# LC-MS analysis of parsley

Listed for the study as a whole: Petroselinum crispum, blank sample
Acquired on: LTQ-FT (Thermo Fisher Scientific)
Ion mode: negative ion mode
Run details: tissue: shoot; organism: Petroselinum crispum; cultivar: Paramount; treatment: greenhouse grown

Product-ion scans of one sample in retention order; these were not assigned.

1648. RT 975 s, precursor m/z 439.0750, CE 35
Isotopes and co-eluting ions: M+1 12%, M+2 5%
<peaks>
mz 191.0341; intensity 45,
mz 201.9471; intensity 4,
mz 230.9149; intensity 11,
mz 258.1031; intensity 8,
mz 259.2973; intensity 14,
mz 305.0598; intensity 86,
mz 315.9393; intensity 4,
mz 317.2438; intensity 8,
mz 332.9682; intensity 4,
mz 334.3102; intensity 13,
mz 334.9950; intensity 100,
mz 341.0870; intensity 27,
mz 355.0179; intensity 11,
mz 376.9347; intensity 45,
mz 393.2075; intensity 9,
mz 394.9969; intensity 5,
mz 402.8629; intensity 5,
mz 421.0350; intensity 69
</peaks>

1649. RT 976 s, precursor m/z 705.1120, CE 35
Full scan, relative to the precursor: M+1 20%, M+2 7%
<peaks>
mz 199.0053; intensity 4,
mz 241.1104; intensity 5,
mz 259.1164; intensity 13,
mz 333.0575; intensity 3,
mz 362.8805; intensity 30,
mz 409.0054; intensity 4,
mz 458.8172; intensity 4,
mz 468.3443; intensity 4,
mz 512.8740; intensity 100,
mz 559.1729; intensity 3,
mz 607.2727; intensity 2,
mz 660.5463; intensity 7
</peaks>

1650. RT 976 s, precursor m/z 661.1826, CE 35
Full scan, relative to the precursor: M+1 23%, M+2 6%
<peaks>
mz 381.3137; intensity 3,
mz 411.1974; intensity 6,
mz 429.2610; intensity 2,
mz 435.3126; intensity 3,
mz 453.1574; intensity 8,
mz 471.1722; intensity 62,
mz 507.3627; intensity 2,
mz 513.1821; intensity 24,
mz 567.1895; intensity 10,
mz 568.6472; intensity 2,
mz 585.1725; intensity 45,
mz 587.2989; intensity 3,
mz 601.2381; intensity 16,
mz 612.3513; intensity 3,
mz 615.2348; intensity 2,
mz 619.2628; intensity 11,
mz 629.1693; intensity 100,
mz 643.2759; intensity 45
</peaks>

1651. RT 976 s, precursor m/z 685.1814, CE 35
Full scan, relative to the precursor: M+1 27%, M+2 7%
<peaks>
mz 303.2582; intensity 7,
mz 321.0042; intensity 8,
mz 342.9248; intensity 14,
mz 345.1147; intensity 9,
mz 362.9225; intensity 4,
mz 437.1398; intensity 2,
mz 492.8530; intensity 2,
mz 521.1922; intensity 23,
mz 539.1721; intensity 7,
mz 581.2059; intensity 11,
mz 625.3035; intensity 17,
mz 667.1085; intensity 100
</peaks>

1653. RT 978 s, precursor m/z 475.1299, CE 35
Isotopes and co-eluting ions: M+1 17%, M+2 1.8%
<peaks>
mz 191.1114; intensity 3,
mz 341.0451; intensity 7,
mz 370.9893; intensity 27,
mz 377.2517; intensity 4,
mz 384.8818; intensity 8,
mz 387.0083; intensity 3,
mz 394.9261; intensity 3,
mz 413.0550; intensity 22,
mz 430.8056; intensity 5,
mz 438.6783; intensity 6,
mz 456.8617; intensity 100
</peaks>

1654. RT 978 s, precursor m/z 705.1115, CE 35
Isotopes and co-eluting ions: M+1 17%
<peaks>
mz 259.0708; intensity 5,
mz 345.1261; intensity 5,
mz 360.0903; intensity 3,
mz 361.1437; intensity 4,
mz 362.8954; intensity 38,
mz 423.2223; intensity 5,
mz 452.0593; intensity 9,
mz 471.4662; intensity 3,
mz 512.9088; intensity 100,
mz 529.2986; intensity 2,
mz 641.0383; intensity 3,
mz 669.1470; intensity 4
</peaks>

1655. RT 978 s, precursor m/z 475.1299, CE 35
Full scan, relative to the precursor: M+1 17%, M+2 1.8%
<peaks>
mz 284.0997; intensity 6,
mz 323.8840; intensity 4,
mz 325.3874; intensity 5,
mz 326.1875; intensity 8,
mz 342.8421; intensity 7,
mz 344.0302; intensity 9,
mz 371.1083; intensity 13,
mz 372.1523; intensity 25,
mz 378.0117; intensity 25,
mz 385.8703; intensity 27,
mz 389.2391; intensity 100,
mz 395.4326; intensity 4,
mz 413.1000; intensity 5,
mz 414.0823; intensity 37,
mz 429.0644; intensity 5,
mz 432.0820; intensity 22,
mz 432.8747; intensity 5,
mz 457.9519; intensity 77
</peaks>

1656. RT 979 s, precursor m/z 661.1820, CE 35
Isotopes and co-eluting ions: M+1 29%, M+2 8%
<peaks>
mz 318.9427; intensity 3,
mz 381.3306; intensity 3,
mz 411.1476; intensity 7,
mz 429.0872; intensity 3,
mz 435.1402; intensity 3,
mz 453.1023; intensity 7,
mz 471.1736; intensity 61,
mz 495.1301; intensity 3,
mz 513.2896; intensity 18,
mz 527.1879; intensity 2,
mz 567.2023; intensity 9,
mz 569.1954; intensity 2,
mz 585.1880; intensity 35,
mz 587.2306; intensity 3,
mz 601.2651; intensity 10,
mz 619.2088; intensity 12,
mz 629.2658; intensity 100,
mz 643.2139; intensity 17
</peaks>

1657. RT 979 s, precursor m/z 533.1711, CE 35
<peaks>
mz 191.0226; intensity 100
</peaks>

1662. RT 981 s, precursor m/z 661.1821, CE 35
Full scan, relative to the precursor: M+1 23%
<peaks>
mz 411.2851; intensity 6,
mz 435.3051; intensity 3,
mz 453.1325; intensity 6,
mz 471.2584; intensity 61,
mz 495.1275; intensity 7,
mz 513.1279; intensity 17,
mz 524.9456; intensity 2,
mz 567.3409; intensity 16,
mz 585.2866; intensity 42,
mz 601.1483; intensity 15,
mz 611.2836; intensity 3,
mz 619.2898; intensity 9,
mz 629.2583; intensity 100,
mz 643.2256; intensity 32
</peaks>

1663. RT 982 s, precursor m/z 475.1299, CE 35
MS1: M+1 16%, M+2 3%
<peaks>
mz 133.9886; intensity 6,
mz 223.0895; intensity 6,
mz 273.3402; intensity 11,
mz 276.0552; intensity 4,
mz 323.9255; intensity 5,
mz 329.0366; intensity 8,
mz 341.9601; intensity 15,
mz 362.2038; intensity 8,
mz 372.2437; intensity 5,
mz 377.9691; intensity 22,
mz 386.2083; intensity 9,
mz 389.1131; intensity 100,
mz 414.0020; intensity 7,
mz 430.0107; intensity 7,
mz 430.7806; intensity 5,
mz 431.6503; intensity 18,
mz 456.0510; intensity 4,
mz 457.9452; intensity 40
</peaks>

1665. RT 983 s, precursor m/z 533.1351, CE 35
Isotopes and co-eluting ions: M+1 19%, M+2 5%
<peaks>
mz 173.0540; intensity 2,
mz 191.0170; intensity 100
</peaks>

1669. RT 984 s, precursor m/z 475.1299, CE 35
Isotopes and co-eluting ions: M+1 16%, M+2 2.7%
<peaks>
mz 253.8709; intensity 7,
mz 280.0368; intensity 7,
mz 304.0602; intensity 3,
mz 309.1031; intensity 10,
mz 340.9451; intensity 5,
mz 341.9474; intensity 53,
mz 344.0347; intensity 24,
mz 347.1872; intensity 7,
mz 358.2429; intensity 4,
mz 360.9552; intensity 5,
mz 371.2908; intensity 6,
mz 372.0626; intensity 38,
mz 378.0398; intensity 11,
mz 385.8416; intensity 19,
mz 389.0517; intensity 85,
mz 414.3180; intensity 15,
mz 431.7055; intensity 8,
mz 457.7426; intensity 100
</peaks>

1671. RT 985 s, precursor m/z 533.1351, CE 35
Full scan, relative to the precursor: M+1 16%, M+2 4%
<peaks>
mz 191.0367; intensity 100
</peaks>

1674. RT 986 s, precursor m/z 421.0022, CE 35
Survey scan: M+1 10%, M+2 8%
<peaks>
mz 190.9893; intensity 100,
mz 317.0652; intensity 4,
mz 403.0558; intensity 6
</peaks>

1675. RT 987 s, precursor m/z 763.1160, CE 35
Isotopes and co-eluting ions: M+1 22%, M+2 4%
<peaks>
mz 402.9716; intensity 21,
mz 421.0330; intensity 100,
mz 447.9106; intensity 5,
mz 570.9960; intensity 19,
mz 591.1093; intensity 43,
mz 628.7924; intensity 32,
mz 663.3282; intensity 23,
mz 664.6064; intensity 8,
mz 701.2945; intensity 6,
mz 716.7043; intensity 8
</peaks>

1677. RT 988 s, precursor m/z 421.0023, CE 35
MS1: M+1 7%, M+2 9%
<peaks>
mz 190.9931; intensity 100,
mz 317.0984; intensity 6,
mz 402.9087; intensity 9
</peaks>

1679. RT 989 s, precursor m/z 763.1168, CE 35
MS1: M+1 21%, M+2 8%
<peaks>
mz 273.2181; intensity 10,
mz 287.0369; intensity 33,
mz 308.8517; intensity 6,
mz 420.9708; intensity 100,
mz 497.1152; intensity 22,
mz 570.9919; intensity 13,
mz 589.1622; intensity 8,
mz 591.1867; intensity 79,
mz 628.9372; intensity 33
</peaks>

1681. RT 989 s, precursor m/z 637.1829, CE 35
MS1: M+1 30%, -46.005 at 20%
<peaks>
mz 380.9333; intensity 15,
mz 444.0475; intensity 10,
mz 445.0592; intensity 100,
mz 456.9492; intensity 6,
mz 459.8286; intensity 11,
mz 487.1048; intensity 15,
mz 501.1332; intensity 16,
mz 502.9439; intensity 37,
mz 546.8438; intensity 11,
mz 550.0928; intensity 6
</peaks>

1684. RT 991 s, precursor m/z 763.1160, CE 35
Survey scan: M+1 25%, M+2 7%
<peaks>
mz 299.0679; intensity 9,
mz 359.3453; intensity 9,
mz 415.2267; intensity 17,
mz 421.0559; intensity 100,
mz 591.0926; intensity 56,
mz 629.1072; intensity 38,
mz 716.5539; intensity 7
</peaks>

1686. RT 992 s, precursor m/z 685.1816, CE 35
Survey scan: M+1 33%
<peaks>
mz 217.0200; intensity 2,
mz 303.1036; intensity 8,
mz 321.0348; intensity 9,
mz 342.2819; intensity 4,
mz 343.0244; intensity 20,
mz 344.9579; intensity 7,
mz 363.0049; intensity 5,
mz 521.2173; intensity 29,
mz 539.1710; intensity 12,
mz 581.2652; intensity 21,
mz 625.1442; intensity 14,
mz 667.1066; intensity 100
</peaks>

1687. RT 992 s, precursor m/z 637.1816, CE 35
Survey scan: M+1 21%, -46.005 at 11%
<peaks>
mz 295.1807; intensity 55,
mz 442.8629; intensity 8,
mz 445.1397; intensity 100,
mz 498.8695; intensity 17,
mz 503.0501; intensity 78,
mz 521.0743; intensity 14,
mz 533.2991; intensity 14
</peaks>

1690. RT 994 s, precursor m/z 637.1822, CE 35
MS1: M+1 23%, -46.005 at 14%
<peaks>
mz 295.0148; intensity 17,
mz 427.1819; intensity 12,
mz 436.1573; intensity 37,
mz 445.1105; intensity 100,
mz 460.0469; intensity 19,
mz 501.7198; intensity 12,
mz 502.7121; intensity 26,
mz 547.0783; intensity 29,
mz 591.5526; intensity 13
</peaks>

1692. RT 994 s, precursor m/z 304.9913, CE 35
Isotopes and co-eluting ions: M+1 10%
<peaks>
mz 115.0544; intensity 7,
mz 133.0423; intensity 100,
mz 244.9918; intensity 13
</peaks>

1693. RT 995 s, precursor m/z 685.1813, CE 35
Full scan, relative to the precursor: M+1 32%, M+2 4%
<peaks>
mz 216.9679; intensity 5,
mz 303.1034; intensity 3,
mz 321.1519; intensity 6,
mz 342.9760; intensity 25,
mz 345.0166; intensity 3,
mz 363.0380; intensity 4,
mz 437.0601; intensity 3,
mz 521.0550; intensity 28,
mz 539.0858; intensity 11,
mz 550.8636; intensity 3,
mz 581.1015; intensity 19,
mz 625.1904; intensity 19,
mz 667.0691; intensity 100
</peaks>

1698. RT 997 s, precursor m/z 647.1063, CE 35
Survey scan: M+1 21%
<peaks>
mz 244.9567; intensity 15,
mz 265.1097; intensity 43,
mz 305.1199; intensity 68,
mz 397.2565; intensity 33,
mz 403.2267; intensity 12,
mz 455.2036; intensity 10,
mz 502.1351; intensity 16,
mz 512.8340; intensity 40,
mz 514.2079; intensity 15,
mz 515.0526; intensity 15,
mz 568.2053; intensity 10,
mz 586.1328; intensity 88,
mz 587.1042; intensity 100,
mz 597.2260; intensity 14,
mz 603.4208; intensity 11,
mz 605.1609; intensity 75,
mz 615.1172; intensity 59,
mz 629.3022; intensity 11
</peaks>

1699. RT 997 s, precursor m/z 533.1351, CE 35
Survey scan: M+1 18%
<peaks>
mz 191.0599; intensity 100,
mz 192.1303; intensity 84,
mz 253.9348; intensity 9,
mz 269.9099; intensity 12,
mz 301.9500; intensity 12,
mz 308.3258; intensity 4,
mz 312.1791; intensity 6,
mz 313.9614; intensity 10,
mz 342.0184; intensity 25,
mz 357.9507; intensity 61,
mz 371.3221; intensity 29,
mz 400.1321; intensity 37,
mz 436.1769; intensity 9,
mz 456.3502; intensity 10,
mz 515.9168; intensity 5
</peaks>

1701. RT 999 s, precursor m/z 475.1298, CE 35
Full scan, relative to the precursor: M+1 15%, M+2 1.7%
<peaks>
mz 133.0129; intensity 62,
mz 190.9948; intensity 20,
mz 205.0688; intensity 4,
mz 215.2713; intensity 4,
mz 286.0292; intensity 8,
mz 303.1645; intensity 15,
mz 313.2773; intensity 8,
mz 339.1291; intensity 14,
mz 341.1531; intensity 57,
mz 355.0560; intensity 4,
mz 371.1764; intensity 21,
mz 385.2376; intensity 20,
mz 413.0767; intensity 36,
mz 420.3540; intensity 4,
mz 430.9631; intensity 11,
mz 441.4055; intensity 5,
mz 456.8331; intensity 100,
mz 457.5288; intensity 5
</peaks>

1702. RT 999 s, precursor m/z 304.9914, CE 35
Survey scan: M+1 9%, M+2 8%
<peaks>
mz 115.0394; intensity 7,
mz 133.0512; intensity 100,
mz 244.9930; intensity 15
</peaks>

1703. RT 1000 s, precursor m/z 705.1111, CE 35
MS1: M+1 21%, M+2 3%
<peaks>
mz 259.0200; intensity 27,
mz 303.3177; intensity 3,
mz 345.3130; intensity 6,
mz 362.9153; intensity 100,
mz 393.3138; intensity 11,
mz 512.8095; intensity 72,
mz 529.2798; intensity 8,
mz 537.1032; intensity 7,
mz 571.1570; intensity 23,
mz 601.0573; intensity 13,
mz 603.3406; intensity 5,
mz 685.4742; intensity 12,
mz 686.2983; intensity 20
</peaks>
